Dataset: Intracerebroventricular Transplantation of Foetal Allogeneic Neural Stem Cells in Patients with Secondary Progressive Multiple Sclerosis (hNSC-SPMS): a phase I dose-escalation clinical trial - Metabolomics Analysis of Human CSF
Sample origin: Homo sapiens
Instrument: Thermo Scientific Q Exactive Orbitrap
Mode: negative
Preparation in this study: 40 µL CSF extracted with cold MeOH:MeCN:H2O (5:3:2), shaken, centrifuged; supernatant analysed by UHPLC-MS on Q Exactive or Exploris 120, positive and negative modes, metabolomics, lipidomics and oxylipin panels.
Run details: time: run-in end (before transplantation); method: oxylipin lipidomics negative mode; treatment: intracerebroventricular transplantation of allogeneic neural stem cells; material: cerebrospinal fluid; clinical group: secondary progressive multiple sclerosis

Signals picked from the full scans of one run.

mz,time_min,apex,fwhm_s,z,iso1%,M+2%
202.108,6.81,2.3e4,7,-,-,-
126.018,6.81,2.2e4,5,-,-,-
262.120,6.83,2.3e4,7,-,-,-
194.047,6.83,2.3e4,13,-,-,-
190.087,6.84,2.0e4,7,-,-,-
248.104,6.85,2.5e4,10,-,-,-
213.124,6.85,2.4e4,10,-,-,-
278.151,6.85,2.2e4,4,-,-,-
186.030,6.85,2.2e4,3,-,-,-
294.146,6.86,3.2e4,57,-,-,-
267.135,6.86,2.7e4,9,-,-,-
114.074,6.86,2.5e4,6,-,-,-
122.011,6.87,2.3e4,5,-,-,-
270.154,6.87,2.2e4,2,-,-,-
186.041,6.87,2.4e4,5,-,-,-
145.059,6.87,2.3e4,7,-,-,-
229.073,6.87,2.2e4,4,-,-,-
223.073,6.87,2.2e4,5,-,-,-
155.090,6.88,2.6e4,10,-,-,-
196.072,6.88,2.6e4,15,-,-,-
226.098,6.88,2.6e4,11,-,-,-
211.073,6.88,2.4e4,52,-,-,-
231.114,6.88,2.3e4,13,-,-,-
170.093,6.88,2.2e4,6,-,-,-
108.008,6.88,2.1e4,6,-,-,-
233.093,6.88,2.5e4,12,-,-,-
172.038,6.90,2.3e4,4,-,-,-
117.008,6.94,2.1e4,3,-,-,-
186.041,6.94,2.0e4,3,-,-,-
212.104,6.96,2.4e4,4,-,-,-
